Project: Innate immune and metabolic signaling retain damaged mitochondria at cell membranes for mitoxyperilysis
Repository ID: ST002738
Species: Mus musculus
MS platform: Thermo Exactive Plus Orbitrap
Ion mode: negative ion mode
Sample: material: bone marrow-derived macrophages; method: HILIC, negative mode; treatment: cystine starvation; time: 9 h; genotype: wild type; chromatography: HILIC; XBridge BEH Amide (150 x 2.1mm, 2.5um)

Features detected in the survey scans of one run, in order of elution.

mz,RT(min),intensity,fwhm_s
99.9258,0.30,3.6e4,15
197.8079,0.43,4.5e4,10
195.8108,0.43,3.9e4,10
99.9257,0.47,3.1e4,13
126.9050,0.51,5.7e4,15
99.9258,1.02,3.2e4,46
161.9136,1.10,8.1e4,111
126.9050,1.23,6.2e4,25
126.9049,1.35,6.6e4,15
126.9050,1.65,6.8e4,13
149.9051,1.65,5.9e4,121
61.9932,1.82,3.9e4,10
126.9049,1.86,5.0e4,20
411.0872,2.11,7.2e5,10
161.0244,2.11,4.6e5,10
146.9660,2.11,3.3e5,124
299.9423,2.11,7.9e4,8
248.9729,2.11,4.4e4,10
489.2770,2.16,4.2e5,10
98.9490,2.16,2.8e5,10
280.9521,2.16,1.9e5,10
557.1610,2.16,1.0e5,12
100.9460,2.16,7.2e4,10
137.9667,2.16,4.1e4,129
105.9894,2.20,5.8e5,10
435.9575,2.20,3.5e5,12
230.9966,2.20,1.0e5,10
239.0671,2.20,3.8e4,12
201.0227,2.24,5.7e5,12
321.2104,2.24,4.1e5,7
349.2417,2.24,3.4e5,10
215.0383,2.24,2.8e5,10
307.1946,2.24,2.0e5,10
335.2259,2.24,2.0e5,7
337.2051,2.24,1.3e5,12
248.9894,2.24,1.1e5,12
377.2729,2.24,1.1e5,7
347.2259,2.24,7.8e4,10
214.0719,2.24,7.5e4,12
217.0173,2.24,7.3e4,15
147.9465,2.24,6.4e4,40
351.2209,2.24,6.3e4,12
199.0070,2.24,5.7e4,12
257.0486,2.24,5.5e4,10
375.2571,2.24,3.8e4,7
220.9678,2.24,3.7e4,12
363.2573,2.24,3.7e4,7
206.9522,2.24,3.4e4,10
210.9833,2.24,3.1e4,10
203.0019,2.28,6.3e5,15
309.1739,2.28,3.7e5,10
279.1633,2.28,2.3e5,10
146.9875,2.28,1.3e5,12
197.0203,2.28,9.4e4,10
188.0065,2.28,6.9e4,10
197.0311,2.28,6.6e4,12
381.2313,2.28,5.7e4,10
395.2471,2.28,5.6e4,10
423.2784,2.28,5.3e4,10
269.1391,2.28,5.1e4,12
234.9601,2.28,4.9e4,12
191.1077,2.28,4.4e4,60
211.0467,2.28,3.7e4,10
281.0592,2.32,4.4e5,17
272.1189,2.32,1.3e5,15
353.2001,2.32,1.0e5,10
237.1164,2.32,8.0e4,12
112.9880,2.32,6.5e4,40
365.1638,2.32,4.9e4,10
397.2264,2.32,4.2e4,7
146.9084,2.36,3.7e5,12
140.0353,2.36,2.4e5,12
209.0852,2.36,1.6e5,12
287.1424,2.36,9.6e4,15
154.9842,2.36,7.7e4,15
252.0731,2.36,6.9e4,12
155.8742,2.36,5.9e4,15
223.1008,2.36,5.5e4,12
463.2885,2.36,5.3e4,10
279.1268,2.36,4.3e4,12
229.0537,2.36,3.7e4,17
178.8804,2.36,3.7e4,10
183.0048,2.41,7.3e5,10
118.9926,2.41,6.4e5,10
162.9825,2.41,5.7e5,10
213.9638,2.41,4.8e5,15
181.0177,2.41,2.7e5,48
216.9941,2.41,1.1e5,23
167.0019,2.41,9.4e4,20
351.1634,2.41,9.2e4,10
231.0330,2.41,7.8e4,13
280.1345,2.41,7.1e4,15
188.0023,2.41,6.5e4,15
196.0613,2.41,4.1e4,15
195.0695,2.41,3.6e4,10
305.0454,2.41,3.4e4,15
95.9519,2.41,3.3e4,15
265.0748,2.45,3.8e5,15
255.2328,2.45,2.2e5,60
226.0178,2.45,2.1e5,13
